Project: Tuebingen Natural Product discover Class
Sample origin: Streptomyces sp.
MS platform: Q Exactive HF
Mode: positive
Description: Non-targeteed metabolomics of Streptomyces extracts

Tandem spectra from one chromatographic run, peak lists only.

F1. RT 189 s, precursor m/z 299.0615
mz[267.065]=100.0 mz[299.060]=22.7 mz[285.029]=7.2 mz[196.246]=2.6

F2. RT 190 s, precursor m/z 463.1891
mz[463.189]=100.0 mz[430.154]=34.4 mz[445.177]=29.6 mz[311.120]=21.7 mz[314.106]=18.8 mz[448.163]=17.5 mz[267.148]=9.7 mz[224.740]=8.8 mz[329.130]=7.3 mz[296.096]=6.3 mz[346.876]=5.6 mz[284.734]=5.2 mz[197.081]=5.1 mz[54.941]=4.7

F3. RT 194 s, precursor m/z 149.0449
mz[91.058]=100.0 mz[149.045]=74.4 mz[121.029]=53.3 mz[73.047]=51.5 mz[93.037]=46.5 mz[75.027]=37.5 mz[93.070]=15.8 mz[65.039]=14.3 mz[121.102]=13.1 mz[121.038]=12.5 mz[92.085]=11.9

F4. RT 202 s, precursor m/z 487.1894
mz[487.189]=100.0 mz[313.135]=31.2 mz[74.097]=16.9 mz[298.112]=10.0 mz[325.137]=8.3 mz[266.139]=6.8 mz[435.044]=5.5 mz[145.043]=5.3 mz[94.030]=5.2 mz[261.989]=4.6

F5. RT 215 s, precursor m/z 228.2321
mz[228.232]=100.0 mz[196.076]=18.2 mz[144.048]=7.2 mz[168.080]=5.7 mz[57.070]=5.3 mz[210.090]=5.3 mz[200.938]=3.0

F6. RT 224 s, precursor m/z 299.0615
mz[285.087]=100.0 mz[213.065]=86.3 mz[257.093]=58.7 mz[284.067]=30.5 mz[255.066]=27.7 mz[195.056]=27.7 mz[299.059]=24.6 mz[169.076]=16.3 mz[239.081]=14.6 mz[211.087]=12.8 mz[285.028]=12.5 mz[283.061]=7.8 mz[156.931]=7.5 mz[140.941]=7.3 mz[238.063]=6.9 mz[77.957]=6.7 mz[82.944]=6.3 mz[70.092]=6.1

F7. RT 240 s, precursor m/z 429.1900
mz[133.065]=100.0 mz[359.029]=11.0 mz[224.741]=10.5 mz[91.057]=8.2 mz[349.218]=5.1 mz[411.263]=4.7

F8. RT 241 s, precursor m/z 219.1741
mz[219.173]=100.0 mz[201.163]=36.3 mz[173.132]=30.9 mz[203.143]=21.4 mz[159.117]=20.0 mz[145.101]=16.6 mz[119.085]=15.9 mz[95.086]=15.6 mz[201.128]=15.4 mz[109.101]=13.8 mz[121.101]=13.7 mz[95.049]=13.5 mz[177.127]=13.5 mz[107.085]=12.9 mz[161.132]=12.7 mz[120.080]=11.9 mz[135.116]=10.6 mz[133.101]=10.3 mz[186.103]=10.2 mz[163.111]=9.9 mz[141.000]=9.7 mz[81.070]=9.0 mz[147.116]=8.5 mz[93.070]=8.5 mz[105.070]=8.0 mz[131.085]=7.9 mz[191.178]=7.2 mz[69.070]=7.1 mz[135.080]=5.8 mz[149.132]=5.4 mz[109.065]=5.3 mz[123.044]=4.5 mz[137.132]=4.5 mz[107.049]=4.3 mz[83.050]=4.3 mz[175.147]=4.3

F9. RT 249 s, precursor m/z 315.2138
mz[315.214]=100.0 mz[86.060]=51.9 mz[254.247]=10.2 mz[271.273]=8.2 mz[200.031]=8.1 mz[267.063]=6.9 mz[182.021]=5.3 mz[226.253]=5.1 mz[197.046]=4.6 mz[154.026]=4.6 mz[130.087]=4.2 mz[97.082]=3.7 mz[187.076]=3.2

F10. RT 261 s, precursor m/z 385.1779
mz[385.178]=100.0 mz[325.285]=22.0 mz[218.846]=20.8 mz[367.294]=6.3 mz[303.317]=4.6 mz[172.097]=3.9

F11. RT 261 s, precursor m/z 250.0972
mz[227.081]=100.0 mz[181.075]=33.9 mz[219.195]=10.7 mz[209.070]=9.1 mz[250.095]=6.1 mz[154.065]=5.9 mz[219.221]=5.8 mz[84.045]=5.8 mz[229.001]=4.9 mz[156.065]=4.2 mz[227.042]=3.3 mz[135.973]=2.9 mz[247.011]=2.9 mz[116.026]=2.8

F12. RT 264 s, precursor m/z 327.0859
mz[327.086]=100.0 mz[312.062]=67.9 mz[142.123]=16.1 mz[224.749]=8.3 mz[181.012]=6.5 mz[98.984]=5.1 mz[165.845]=3.6 mz[115.947]=3.5

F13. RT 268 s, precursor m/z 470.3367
mz[470.337]=100.0 mz[411.300]=39.3 mz[267.278]=15.1 mz[222.117]=8.6 mz[162.055]=6.0 mz[133.065]=3.7 mz[320.116]=2.7 mz[104.136]=2.5

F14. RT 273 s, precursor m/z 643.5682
mz[304.299]=100.0 mz[91.055]=30.9 mz[212.237]=18.9 mz[58.066]=10.8

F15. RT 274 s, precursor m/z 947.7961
mz[304.299]=100.0 mz[91.055]=28.1 mz[212.237]=19.3

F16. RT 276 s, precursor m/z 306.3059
mz[306.306]=100.0 mz[92.058]=48.0 mz[91.055]=45.8 mz[58.066]=28.3 mz[213.240]=20.6 mz[214.244]=19.1 mz[59.069]=9.8 mz[93.061]=9.4 mz[212.237]=4.2

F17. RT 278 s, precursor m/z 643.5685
mz[304.299]=100.0 mz[91.055]=29.4 mz[212.237]=19.4 mz[58.066]=10.1

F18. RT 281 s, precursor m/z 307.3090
mz[307.309]=100.0 mz[92.058]=46.8 mz[91.055]=29.1 mz[58.066]=22.4 mz[93.061]=20.9 mz[214.244]=20.8 mz[59.069]=13.3 mz[215.247]=11.6 mz[213.240]=9.1 mz[94.065]=2.2 mz[60.072]=1.2

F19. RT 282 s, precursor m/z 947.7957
mz[304.299]=100.0 mz[91.055]=29.2 mz[212.237]=18.8

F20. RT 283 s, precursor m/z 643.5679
mz[304.299]=100.0 mz[91.055]=28.2 mz[212.237]=18.8 mz[58.066]=11.1

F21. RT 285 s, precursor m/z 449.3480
mz[376.259]=100.0 mz[74.097]=92.2 mz[57.071]=13.3 mz[302.185]=9.3 mz[293.186]=5.7 mz[219.749]=5.1 mz[209.128]=3.8 mz[292.203]=3.6 mz[449.347]=2.2 mz[219.772]=2.1

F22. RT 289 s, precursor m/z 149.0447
mz[91.058]=100.0 mz[149.045]=50.7 mz[93.037]=40.7 mz[73.047]=37.9 mz[121.028]=33.9 mz[75.027]=21.2 mz[107.086]=14.0 mz[93.071]=11.1

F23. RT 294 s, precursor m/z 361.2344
mz[361.234]=100.0 mz[91.055]=22.5 mz[58.066]=12.3 mz[269.303]=8.8 mz[92.058]=8.4 mz[268.300]=2.9 mz[303.330]=2.5 mz[59.069]=1.8 mz[181.890]=1.6 mz[185.917]=1.3

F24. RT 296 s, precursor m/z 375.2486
mz[74.097]=100.0 mz[57.070]=14.8 mz[91.055]=4.6 mz[89.060]=4.4 mz[138.924]=2.8

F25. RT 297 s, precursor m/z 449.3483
mz[74.097]=100.0 mz[376.260]=98.6 mz[57.071]=12.8 mz[303.332]=10.2 mz[302.184]=6.5 mz[399.840]=5.8 mz[438.898]=5.3 mz[416.432]=5.0 mz[384.706]=4.9 mz[73.105]=4.6

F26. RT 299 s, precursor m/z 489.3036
mz[74.097]=100.0 mz[119.086]=24.0 mz[75.100]=17.9 mz[120.089]=9.7 mz[157.063]=5.4 mz[57.070]=5.4 mz[303.322]=5.3 mz[73.923]=5.0

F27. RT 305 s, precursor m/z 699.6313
mz[332.331]=100.0 mz[91.055]=29.8 mz[240.268]=18.7 mz[58.066]=11.1

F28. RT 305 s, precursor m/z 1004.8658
mz[332.331]=100.0 mz[333.334]=54.1 mz[91.055]=43.3 mz[240.268]=23.9 mz[241.272]=8.1 mz[92.058]=5.3

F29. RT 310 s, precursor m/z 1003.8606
mz[332.331]=100.0 mz[91.055]=29.8 mz[240.268]=19.6 mz[333.334]=3.1

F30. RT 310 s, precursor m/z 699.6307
mz[332.331]=100.0 mz[91.055]=29.3 mz[240.268]=19.5 mz[58.066]=11.8

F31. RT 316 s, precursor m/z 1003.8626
mz[332.331]=100.0 mz[91.055]=29.2 mz[240.268]=19.1 mz[333.333]=5.8

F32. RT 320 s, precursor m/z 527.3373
mz[527.337]=100.0 mz[467.315]=18.3 mz[299.129]=5.0 mz[440.846]=4.9 mz[128.083]=4.9 mz[495.306]=4.7 mz[499.441]=4.7 mz[91.044]=4.5 mz[103.955]=4.4 mz[143.999]=4.3

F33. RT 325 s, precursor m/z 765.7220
mz[360.362]=100.0 mz[91.055]=28.1 mz[268.300]=21.0 mz[58.066]=13.8 mz[551.504]=9.5 mz[303.337]=3.3 mz[95.086]=3.3 mz[57.071]=2.1

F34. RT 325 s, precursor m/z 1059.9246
mz[360.362]=100.0 mz[91.055]=30.3 mz[268.299]=21.3 mz[361.365]=7.4 mz[362.369]=2.2

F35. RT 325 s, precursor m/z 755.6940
mz[360.362]=100.0 mz[91.055]=29.6 mz[268.300]=21.2 mz[58.066]=12.9 mz[219.765]=3.2

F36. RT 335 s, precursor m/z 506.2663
mz[74.097]=100.0 mz[119.086]=14.9 mz[57.071]=11.1

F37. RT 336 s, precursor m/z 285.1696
mz[171.014]=100.0 mz[155.019]=22.0 mz[237.097]=17.9 mz[153.003]=8.4 mz[221.101]=5.6 mz[220.752]=3.0 mz[57.070]=2.1

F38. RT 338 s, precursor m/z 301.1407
mz[301.140]=100.0 mz[221.272]=12.4 mz[165.977]=12.0 mz[57.071]=4.2 mz[216.876]=4.1

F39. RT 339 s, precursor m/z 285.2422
mz[57.071]=100.0 mz[71.086]=81.5 mz[285.244]=69.4 mz[95.086]=53.1 mz[81.070]=50.0 mz[85.102]=43.8 mz[57.034]=39.1 mz[69.070]=32.6 mz[109.101]=22.5 mz[83.086]=21.9 mz[97.101]=19.6 mz[55.055]=18.6 mz[67.055]=17.9 mz[123.117]=16.6 mz[171.014]=13.7 mz[111.117]=11.4 mz[229.215]=10.0 mz[137.132]=7.5 mz[267.210]=6.0 mz[224.767]=5.8 mz[89.060]=4.9 mz[119.085]=4.8 mz[80.095]=4.7 mz[155.017]=4.5 mz[178.876]=4.4 mz[222.033]=4.0

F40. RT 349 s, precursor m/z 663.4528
mz[495.265]=100.0 mz[439.203]=59.8 mz[383.140]=52.5 mz[327.078]=37.6 mz[551.328]=32.3 mz[57.070]=23.4 mz[663.461]=9.2 mz[607.385]=7.0 mz[55.028]=4.4 mz[251.046]=3.2 mz[439.135]=2.8 mz[307.111]=2.5 mz[551.239]=2.2
